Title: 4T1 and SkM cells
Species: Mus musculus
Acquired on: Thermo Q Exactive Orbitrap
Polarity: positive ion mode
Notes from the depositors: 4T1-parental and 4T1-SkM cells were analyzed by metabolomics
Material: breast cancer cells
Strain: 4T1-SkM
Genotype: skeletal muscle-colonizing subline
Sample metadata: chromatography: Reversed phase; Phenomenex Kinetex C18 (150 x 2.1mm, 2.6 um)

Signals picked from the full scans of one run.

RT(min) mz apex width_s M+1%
4.18 197.001 3.5e5 27 -
4.18 220.935 2.1e5 10 -
4.18 173.956 1.7e5 7 -
4.18 115.017 1.6e5 4 -
4.18 224.996 1.5e5 17 -
4.18 275.888 1.4e5 9 -
4.18 129.952 1.0e5 14 -
4.18 133.105 9.0e4 7 -
4.18 248.901 8.9e4 6 -
4.18 249.970 8.4e4 13 -
4.18 149.956 7.7e4 4 -
4.18 238.927 7.6e4 11 -
4.18 242.891 7.3e4 4 -
4.18 99.515 6.8e4 9 -
4.18 293.854 6.0e4 2 -
4.18 182.018 5.4e4 4 -
4.18 289.927 5.2e4 4 -
4.18 184.961 2.7e5 16 -
4.18 92.503 7.0e4 4 -
4.19 84.057 3.3e5 2 -
4.19 235.973 6.1e4 4 -
4.19 131.025 5.5e4 2 -
4.19 187.960 1.6e5 14 -
4.19 109.042 5.8e4 2 -
4.19 77.500 4.0e4 3 -
4.20 126.536 1.1e5 8 -
4.20 113.007 1.0e5 11 -
4.20 332.886 1.0e5 9 -
4.20 378.979 8.5e4 5 -
4.20 200.984 5.6e4 4 -
4.20 104.532 5.6e4 2 -
4.20 354.931 5.1e4 4 -
4.20 258.886 2.3e5 10 -
4.20 132.035 1.7e5 2 -
4.20 142.983 8.3e4 4 -
4.20 198.011 7.7e4 2 -
4.20 221.994 6.6e4 2 -
4.20 77.043 6.2e4 2 -
4.20 662.007 6.1e4 12 -
4.20 125.038 4.7e4 4 -
4.21 189.959 1.8e5 18 -
4.21 241.998 1.5e5 11 -
4.21 316.914 1.1e5 4 -
4.21 119.089 6.6e4 18 -
4.21 141.091 6.1e4 2 -
4.21 170.978 4.9e4 4 -
4.21 84.057 2.7e5 3 -
4.21 286.892 8.0e4 3 -
4.21 191.956 7.5e4 8 -
4.21 271.894 7.2e4 10 -
4.21 277.859 6.5e4 5 -
4.21 128.971 6.2e4 17 -
4.22 91.505 2.0e5 11 -
4.22 146.961 1.0e5 28 -
4.22 195.123 6.0e4 12 -
4.22 109.989 9.7e4 7 -
4.22 101.509 6.9e4 5 -
4.22 164.994 6.7e4 2 -
4.22 132.065 6.4e4 8 -
4.22 234.170 6.0e4 9 -
4.22 190.988 5.8e4 13 -
4.22 143.071 5.0e4 3 -
4.22 417.846 3.6e4 3 -
4.23 305.892 4.2e4 3 -
4.23 96.044 4.0e4 4 -
4.24 177.980 7.4e4 2 -
4.24 247.467 6.7e4 3 -
4.24 145.954 6.4e4 3 -
4.24 172.990 5.0e4 2 -
4.24 171.477 3.9e4 3 -
4.24 156.994 1.2e5 7 -
4.24 138.055 5.0e4 3 -
4.25 221.994 7.1e4 2 -
4.25 263.864 4.6e4 3 -
4.26 100.050 5.4e4 3 -
4.27 138.991 1.9e5 2 -
4.27 83.517 8.8e4 3 -
4.27 89.002 4.9e4 3 -
4.27 188.512 4.5e4 2 -
4.27 117.028 3.9e5 8 -
4.27 72.937 3.5e5 4 -
4.27 138.480 2.2e5 16 -
4.27 84.057 1.8e5 2 -
4.27 109.042 6.9e4 2 -
4.27 198.977 5.7e4 4 -
4.27 100.029 5.7e4 6 -
4.27 259.894 5.7e4 15 -
4.27 242.891 5.4e4 4 -
4.27 116.962 5.1e4 4 -
4.28 139.963 4.2e5 43 -
4.28 70.013 3.1e5 16 -
4.28 126.989 6.5e4 7 -
4.28 106.029 6.0e4 2 -
4.28 181.996 5.7e4 6 -
4.28 101.984 5.2e4 2 -
4.28 405.823 4.8e4 5 -
4.28 293.855 4.7e4 4 -
4.28 198.996 3.9e4 3 -
4.28 303.058 1.2e5 16 -
4.28 201.972 7.0e4 9 -
4.28 290.913 6.4e4 19 -
4.28 359.818 5.8e4 5 -
4.28 96.515 5.7e4 3 -
4.28 288.891 5.0e4 4 -
4.28 123.080 4.8e4 12 -
4.28 246.861 4.6e4 3 -
4.28 159.989 3.8e4 3 -
4.29 217.954 6.1e4 7 -
4.29 144.138 5.3e4 4 -
4.29 399.493 4.6e4 5 -
4.29 191.956 4.2e4 5 -
4.29 102.013 3.9e4 4 -
4.29 204.967 3.5e5 21 -
4.29 230.982 2.1e5 12 -
4.29 91.524 6.4e4 5 -
4.29 266.938 5.3e4 5 -
4.29 175.957 5.0e4 4 -
4.30 129.979 2.9e5 30 -
4.30 305.899 1.1e5 13 -
4.30 191.001 7.6e4 6 -
4.30 187.984 3.8e4 4 -
4.30 105.520 4.1e5 38 -
4.30 101.509 9.3e4 15 -
4.30 105.016 6.6e4 10 -
4.30 124.978 6.2e4 18 -
4.31 141.978 5.0e4 34 -
4.31 138.991 1.4e5 2 -
4.31 132.975 1.2e5 23 -
4.31 173.996 4.6e4 4 -
4.31 280.162 4.5e4 3 -
4.32 193.930 8.0e4 23 -
4.32 122.964 5.8e4 3 -
4.32 102.128 5.5e4 6 -
4.32 104.512 4.9e4 9 -
4.32 145.954 4.6e4 5 -
4.32 87.044 4.3e4 2 -
4.32 96.044 4.3e4 7 -
4.33 78.500 6.0e4 1 -
4.33 99.515 5.9e4 8 -
4.33 119.957 5.6e4 16 -
4.33 83.085 5.2e4 2 -
4.33 103.956 4.9e4 3 -
4.33 193.504 4.4e4 2 -
4.33 221.993 3.6e4 3 -
4.34 91.524 6.4e4 6 -
4.34 176.499 5.1e4 3 -
4.34 94.547 4.5e4 4 -
4.34 126.990 6.9e4 4 -
4.34 254.949 6.2e4 15 -
4.34 118.050 3.8e4 5 -
4.35 114.971 3.0e5 29 -
4.35 68.991 3.1e4 3 -
4.35 97.969 2.6e5 10 -
4.35 140.962 2.1e5 37 -
4.35 87.004 1.9e5 24 -
4.35 112.520 1.8e5 8 -
4.35 114.021 6.7e4 24 -
4.35 160.969 5.8e4 10 -
4.35 234.947 4.8e4 18 -
4.35 163.984 4.6e4 2 -
4.35 168.010 3.9e4 5 -
4.35 228.232 3.7e4 5 -
4.36 215.983 6.4e4 15 -
4.36 138.980 5.8e4 12 -
4.36 107.529 5.6e4 2 -
4.36 126.055 5.2e4 4 -
4.36 145.000 4.8e4 3 -
4.36 198.977 4.6e4 3 -
4.36 190.979 4.5e4 2 -
4.36 190.003 4.1e4 4 -
4.36 178.975 4.1e4 3 -
4.36 164.067 4.1e4 4 -
4.36 277.859 3.6e4 5 -
4.36 70.065 3.1e4 3 -
4.36 139.999 5.3e4 7 -
4.36 165.994 3.8e4 7 -
4.37 72.937 2.8e5 3 -
4.37 171.034 3.9e4 4 -
4.37 118.028 3.6e4 2 -
4.37 246.862 4.0e4 4 -
4.38 85.076 3.5e5 3 -
4.38 87.092 9.7e4 2 -
4.38 126.103 7.4e4 7 -
4.38 121.966 5.8e4 27 -
4.38 129.066 5.3e4 4 -
4.39 115.968 3.8e4 8 -
4.39 145.990 3.5e4 3 -
4.40 68.993 4.1e5 3 -
4.40 133.530 4.0e4 5 -
4.40 313.928 3.9e4 3 -
4.40 101.011 3.5e4 5 -
4.40 248.901 2.6e4 3 -
4.40 100.510 4.0e5 25 -
4.40 157.974 1.9e5 31 -
4.40 108.517 1.6e5 19 -
4.40 160.973 1.1e5 27 -
4.40 405.009 7.5e4 24 -
4.40 100.050 4.7e4 9 -
4.40 115.979 4.6e4 6 -
4.40 101.984 4.3e4 7 -
